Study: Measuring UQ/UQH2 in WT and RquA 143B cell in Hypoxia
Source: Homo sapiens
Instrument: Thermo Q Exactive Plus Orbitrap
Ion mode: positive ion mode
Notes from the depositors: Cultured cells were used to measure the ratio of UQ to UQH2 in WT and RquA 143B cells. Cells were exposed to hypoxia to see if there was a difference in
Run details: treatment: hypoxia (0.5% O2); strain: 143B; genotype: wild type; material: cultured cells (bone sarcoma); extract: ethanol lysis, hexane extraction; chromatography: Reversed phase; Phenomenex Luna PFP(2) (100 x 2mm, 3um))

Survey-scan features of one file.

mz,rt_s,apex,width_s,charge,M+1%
798.643,81,5.1e5,80,-,-
761.481,81,1.9e5,4,-,-
824.657,82,1.8e5,44,-,-
647.457,83,2.1e5,0,1,47
760.470,83,3.9e5,2,-,-
760.361,84,2.7e5,63,1,41
800.631,85,3.5e5,91,-,-
704.516,87,2.4e5,2,-,-
704.534,89,2.1e5,4,-,-
760.470,91,3.9e5,4,-,-
731.563,91,2.2e5,1,-,-
630.621,92,3.2e5,0,1,47
632.635,92,2.6e5,1,1,40
704.516,93,2.2e5,1,-,-
704.536,94,2.0e5,3,-,-
733.552,94,2.5e5,5,-,-
731.558,95,2.2e5,1,-,-
761.480,95,1.9e5,6,-,-
664.451,95,2.8e5,0,-,-
647.457,95,2.2e5,0,1,43
733.570,96,2.4e5,2,-,-
733.553,97,2.3e5,1,-,-
733.554,99,2.4e5,1,-,-
733.573,99,2.5e5,2,-,-
704.538,100,1.8e5,7,-,-
776.547,100,1.5e6,51,-,-
822.638,100,2.9e5,63,-,-
731.545,100,2.5e5,4,-,-
731.547,103,2.3e5,6,-,-
733.574,103,2.2e5,2,-,-
733.556,103,2.5e5,3,-,-
614.622,104,5.0e5,30,-,-
704.542,104,1.7e5,18,-,-
663.451,105,6.1e5,1,1,44
647.457,105,2.6e5,1,1,44
761.479,106,1.7e5,3,-,-
733.572,107,2.4e5,1,-,-
777.557,107,8.1e5,52,-,-
760.470,108,3.5e5,1,1,47
850.545,109,1.8e5,2,1,53
731.544,111,1.9e5,1,-,-
664.449,111,1.7e5,1,-,-
733.557,112,2.5e5,6,-,-
760.470,114,3.5e5,1,-,-
615.627,114,2.3e5,6,-,-
731.560,115,1.8e5,1,-,-
731.549,115,2.1e5,5,-,-
760.470,121,3.2e5,1,-,-
760.470,124,3.3e5,2,-,-
731.556,124,2.0e5,12,-,-
647.458,128,2.1e5,1,1,52
663.453,128,7.0e5,2,-,-
664.443,128,2.8e5,2,1,22
760.470,130,2.9e5,4,1,51
733.558,133,2.3e5,1,-,-
760.470,134,2.8e5,2,-,-
776.564,135,5.5e5,2,-,-
603.534,136,2.2e5,69,-,-
776.539,136,5.6e5,1,-,-
760.470,138,2.8e5,2,-,-
632.636,141,2.0e5,13,1,43
630.626,141,2.3e5,9,1,45
663.451,142,2.8e5,1,-,-
776.536,143,5.7e5,8,-,-
613.618,145,2.3e5,3,-,-
612.609,150,4.6e5,12,-,-
828.542,152,2.2e5,10,-,-
746.605,153,6.8e6,109,1,46
806.569,153,2.7e6,37,1,54
752.559,153,2.5e6,15,1,48
832.584,153,1.7e6,10,1,56
808.580,153,1.5e6,10,1,41
728.520,153,4.8e5,8,1,43
757.556,153,4.0e5,15,-,-
675.542,153,1.9e5,9,1,60
804.549,153,1.8e5,8,1,57
862.634,156,2.9e5,4,-,-
630.620,156,4.4e5,1,1,44
632.634,156,3.2e5,1,1,42
630.620,159,2.2e5,1,1,50
663.451,159,2.8e5,1,1,50
702.546,163,3.6e5,35,-,-
615.627,168,2.8e5,8,-,-
614.622,170,5.7e5,8,-,-
613.617,170,2.3e5,4,-,-
630.619,172,2.7e5,1,1,53
664.455,172,1.8e5,0,-,-
729.527,172,2.1e5,33,-,-
709.547,173,2.1e5,33,-,-
706.538,175,1.0e7,35,1,43
782.568,175,4.4e6,35,1,51
730.562,177,2.0e5,2,-,-
663.453,178,5.3e5,2,1,46
647.457,178,1.7e5,1,1,51
689.558,188,2.1e5,25,-,-
804.551,189,2.3e5,60,-,-
632.636,190,2.4e5,13,-,-
630.625,190,2.1e5,12,1,42
605.547,190,2.0e5,50,-,-
663.452,192,5.5e5,1,-,-
647.457,192,1.8e5,1,-,-
630.625,206,2.0e5,2,1,42
776.639,208,2.8e5,2,-,-
613.618,209,2.6e5,6,-,-
776.666,211,2.7e5,2,-,-
663.452,213,2.9e5,2,-,-
776.638,215,2.7e5,4,-,-
776.665,217,2.8e5,1,-,-
615.627,218,3.8e5,0,-,-
613.614,218,3.4e5,0,-,-
630.622,219,3.1e5,1,1,45
632.638,219,2.7e5,1,-,-
776.638,220,2.5e5,4,-,-
776.663,221,2.9e5,4,-,-
776.637,222,2.7e5,5,-,-
776.661,224,2.4e5,1,-,-
630.624,224,2.1e5,1,1,44
682.563,225,3.8e5,6,1,45
700.573,226,1.1e6,6,1,44
725.556,227,3.1e5,13,-,-
742.574,229,2.3e5,8,-,-
830.566,229,2.1e5,7,-,-
729.534,229,1.9e5,4,-,-
754.563,230,1.0e6,51,1,46
704.578,233,3.6e6,21,-,-
732.554,234,1.2e7,20,1,45
703.575,234,7.8e6,21,-,-
813.687,234,2.2e6,20,-,-
728.557,234,2.6e5,11,1,52
791.581,235,2.9e5,18,-,-
812.618,235,7.0e5,16,-,-
779.576,237,6.5e5,21,-,-
785.593,237,4.9e5,5,-,-
758.570,237,9.0e6,15,-,-
788.613,237,7.4e6,15,1,43
808.584,237,4.8e6,21,1,52
774.635,237,4.4e6,14,-,-
762.596,237,4.0e6,22,1,31
815.705,237,2.1e6,13,1,45
718.574,237,1.6e6,22,1,44
770.595,237,1.3e6,21,1,49
778.573,237,1.3e6,21,-,-
798.632,237,6.2e5,16,1,54
822.633,237,5.3e5,16,1,48
821.618,237,3.7e5,16,-,-
693.560,237,2.0e5,15,1,27
786.600,237,1.4e7,22,1,50
748.618,237,2.8e6,21,1,41
772.620,237,2.8e6,15,1,49
814.647,237,1.6e6,14,-,-
730.575,237,2.6e5,15,-,-
802.634,237,2.4e5,16,-,-
836.618,238,5.7e5,16,1,55
690.544,238,6.0e5,14,-,-
790.621,238,8.4e5,15,-,-
840.653,238,2.4e5,15,-,-
824.651,238,5.1e5,15,1,48
838.637,238,3.0e5,15,-,-
862.636,238,1.7e5,17,-,-
759.572,238,4.3e6,15,-,-
775.639,238,2.0e6,14,-,-
744.589,238,1.6e6,15,1,46
801.662,238,2.3e5,12,-,-
766.574,238,9.4e5,16,1,51
702.589,238,7.3e5,2,-,-
820.613,238,7.0e5,16,-,-
776.654,238,5.4e5,14,-,-
800.642,238,4.2e5,15,-,-
811.611,238,3.0e5,13,-,-
750.639,238,3.0e5,14,-,-
716.559,238,2.9e5,16,-,-
691.546,238,2.6e5,15,-,-
841.720,238,2.2e5,12,-,-
864.657,238,1.8e5,17,-,-
663.452,239,4.5e5,2,1,48
705.587,241,1.5e6,14,-,-
796.591,242,1.9e6,12,-,-
792.588,242,1.6e6,14,-,-
780.585,242,9.1e5,15,-,-
791.610,242,1.9e5,2,-,-
614.623,242,4.0e6,8,1,45
613.612,242,1.7e6,8,-,-
781.591,243,4.3e5,15,-,-
818.591,243,1.8e5,14,-,-
616.632,243,5.3e5,11,-,-
784.583,243,1.6e6,17,-,-
835.601,243,4.9e5,15,-,-
600.609,243,2.8e5,11,-,-
797.594,243,1.0e6,11,-,-
612.608,244,3.7e6,8,-,-
610.592,244,5.9e5,8,1,51
640.640,244,4.0e5,11,1,49
817.700,244,1.9e5,1,-,-
834.599,244,9.0e5,15,-,-
863.680,244,1.7e5,7,-,-
793.592,244,8.0e5,14,-,-
764.610,244,1.7e5,3,-,-
738.506,244,3.4e5,10,1,51
804.586,244,2.3e5,12,1,51
791.605,244,1.7e5,4,-,-
628.195,244,3.0e5,1,1,50
785.581,245,6.9e5,11,-,-
628.611,246,2.9e5,24,-,-
626.623,246,2.3e5,26,-,-
811.590,248,1.7e5,5,-,-
728.611,249,2.6e5,2,1,54
962.654,249,1.9e5,1,1,62
870.542,249,1.9e5,1,1,57
798.598,250,3.2e5,1,-,-
803.531,250,1.8e5,1,-,-
804.568,250,1.7e5,1,-,-
970.706,250,1.7e5,2,1,63
730.625,251,2.6e5,2,1,49
660.421,253,1.9e5,2,1,34
632.396,253,1.0e6,2,1,43
615.368,253,9.4e5,2,1,43
934.641,253,3.2e6,1,1,62
702.214,253,5.3e5,1,1,68
941.612,253,2.0e5,2,-,-
939.594,254,4.0e5,1,1,63
690.542,254,3.0e5,2,1,48
607.392,254,2.8e5,1,1,44
674.515,254,3.7e5,1,1,46
725.517,254,5.0e5,2,1,45
751.533,255,5.1e5,2,1,51
806.610,256,4.4e5,1,1,53
811.572,256,3.3e5,2,-,-
777.545,256,2.1e5,2,-,-
812.586,257,2.1e5,1,-,-
786.478,257,2.3e5,1,1,61
661.507,257,1.7e5,7,2,77
706.553,258,7.1e5,1,1,42
711.539,258,6.1e5,2,1,42
972.735,258,2.3e5,4,1,62
665.432,258,2.4e5,1,1,44
814.610,258,2.3e5,1,-,-
619.411,258,2.7e5,1,1,43
813.577,258,2.7e5,2,-,-
647.421,259,2.1e5,2,1,47
737.554,259,5.0e5,2,1,44
790.641,259,1.9e5,2,1,31
830.661,259,2.2e5,2,1,59
695.443,259,2.2e5,1,-,-
696.473,260,5.3e5,2,1,45
679.448,260,1.2e6,1,1,48
776.233,260,3.3e5,1,1,72
810.594,261,1.7e5,1,-,-
753.549,261,1.4e6,2,1,51
748.598,261,1.2e6,2,1,45
774.617,261,1.5e6,2,1,49
795.526,261,1.7e5,2,-,-
779.564,261,2.0e6,2,1,53
806.580,262,2.7e5,5,1,43
805.576,262,2.7e5,2,-,-
815.591,262,2.9e5,2,1,58
841.615,263,2.5e5,2,1,56
634.645,263,2.8e5,26,1,19
658.652,263,2.0e5,21,1,52
734.614,265,1.8e6,2,1,45
647.422,265,2.1e5,2,1,47
765.586,266,2.5e6,2,-,-
767.575,266,4.6e5,2,-,-
660.530,266,3.4e5,1,1,52
739.570,267,6.5e6,3,1,45
785.576,267,3.5e5,1,-,-
755.547,267,4.9e5,4,-,-
791.606,267,4.6e5,2,-,-
642.579,267,2.7e5,1,1,40
819.605,267,2.3e5,7,-,-
664.566,267,1.9e5,1,1,41
757.549,267,1.9e5,5,-,-
817.603,267,5.4e5,2,-,-
823.633,267,3.7e5,1,-,-
807.654,267,3.0e6,1,-,-
624.560,267,1.9e5,1,-,-
600.433,267,4.6e5,1,1,33
746.605,267,4.9e6,5,-,-
706.537,267,3.0e6,5,1,42
785.691,267,1.7e6,1,-,-
814.626,267,1.2e6,1,-,-
721.594,267,9.8e5,5,-,-
822.631,267,7.7e5,5,-,-
818.600,267,5.1e5,5,-,-
838.668,267,5.0e5,2,-,-
858.689,267,4.5e5,3,-,-
736.575,267,4.2e5,4,-,-
849.645,267,3.7e5,5,-,-
693.554,267,2.6e5,5,-,-
837.629,267,2.4e5,1,-,-
806.651,267,6.4e6,3,-,-
787.597,267,4.5e6,3,-,-
784.668,267,2.9e6,2,-,-
766.660,267,1.4e6,2,1,53
604.605,267,9.3e5,3,-,-
800.649,267,3.4e5,5,-,-
625.444,267,3.1e5,2,1,43
705.600,267,2.9e5,3,-,-
633.507,267,2.2e5,2,-,-
843.630,267,1.5e6,2,1,55
703.575,267,3.8e5,5,1,65
786.593,268,9.1e6,3,-,-
808.577,268,4.9e6,2,1,42
807.596,268,4.5e6,2,-,-
733.558,268,2.3e6,5,-,-
792.681,268,1.5e6,3,1,56
622.614,268,3.1e5,2,-,-
823.622,268,2.7e5,1,-,-
996.732,268,2.8e5,4,1,55
781.580,268,1.5e7,2,1,59
811.693,268,2.3e6,3,-,-
797.561,268,1.0e6,1,1,27
760.585,268,1.5e7,5,1,45
832.665,268,8.3e6,4,1,55
812.702,268,6.9e6,2,1,55
788.612,268,6.8e6,5,1,47
758.570,268,6.4e6,5,1,47
732.555,268,5.3e6,5,-,-
810.693,268,4.5e6,3,-,-
734.569,268,3.8e6,5,1,44
774.636,268,3.6e6,5,1,49
748.619,268,2.4e6,5,-,-
747.609,268,2.3e6,5,-,-
720.589,268,2.2e6,5,-,-
650.646,268,2.2e6,2,1,49
630.619,268,2.2e6,8,1,44
744.590,268,1.6e6,5,1,45
796.601,268,1.4e6,5,-,-
718.575,268,1.3e6,5,1,47
802.641,268,8.7e5,3,1,46
850.654,268,6.9e5,3,1,47
848.645,268,6.1e5,5,-,-
755.567,268,5.5e5,1,-,-
778.568,268,5.3e5,4,-,-
648.631,268,4.3e5,4,1,42
816.697,268,4.2e5,4,-,-
837.680,268,4.1e5,2,-,-
708.542,268,3.5e5,5,-,-
840.649,268,3.3e5,4,-,-
974.747,268,3.2e5,3,-,-
752.560,268,3.2e5,4,-,-
863.678,268,3.2e5,5,-,-
864.665,268,2.7e5,4,-,-
605.547,268,2.4e5,2,-,-
728.527,268,2.0e5,1,-,-
839.647,268,1.8e5,1,-,-
791.619,268,2.4e5,3,-,-
834.683,269,8.4e6,3,1,50
753.584,269,2.0e6,3,1,63
722.596,269,2.5e5,5,-,-
641.513,269,3.8e5,2,1,52
689.512,269,3.5e5,1,-,-
750.635,269,2.6e5,5,1,24
679.492,269,2.6e5,2,-,-
804.601,269,2.0e5,2,-,-
859.676,269,1.9e5,2,-,-
667.529,269,1.7e5,2,-,-
663.496,269,7.7e5,2,1,47
658.540,269,4.8e5,2,-,-
684.555,269,2.8e5,1,1,52
975.752,269,2.1e5,3,-,-
772.622,269,2.4e6,5,1,50
780.578,269,8.8e5,3,-,-
815.690,269,8.7e5,3,-,-
779.591,269,8.6e5,3,-,-
690.540,269,5.2e5,5,-,-
689.514,269,3.5e5,2,-,-
691.535,269,3.4e5,5,-,-
769.570,269,3.3e5,2,-,-
717.426,269,2.3e5,2,1,44
841.645,269,1.8e5,3,-,-
801.657,269,1.7e5,5,-,-
749.625,269,1.0e6,5,-,-
885.640,269,2.9e5,2,1,61
787.709,269,8.8e5,1,-,-
623.522,269,1.0e6,2,1,42
625.632,269,6.9e5,2,-,-
860.708,269,2.8e5,2,-,-
804.577,269,2.1e5,2,-,-
830.723,269,2.0e5,2,-,-
606.633,269,1.9e5,1,-,-
770.604,269,9.0e5,5,1,48
764.612,269,2.1e5,4,-,-
792.584,270,1.3e6,4,1,56
852.687,270,3.4e5,3,1,58
808.663,270,5.4e6,2,1,55
786.705,270,1.7e6,1,-,-
624.629,270,1.6e6,2,-,-
780.557,270,8.1e5,1,-,-
824.659,270,7.7e5,4,1,51
785.578,270,6.4e5,2,-,-
797.611,270,5.9e5,2,-,-
756.551,270,4.0e5,7,-,-
692.557,270,4.0e5,5,-,-
626.635,270,3.0e5,3,1,31
716.558,270,2.7e5,5,-,-
799.668,270,2.5e5,4,-,-
869.649,270,2.3e5,2,1,58
862.631,270,2.1e5,5,-,-
861.697,270,1.9e5,3,-,-
805.605,270,1.8e5,2,-,-
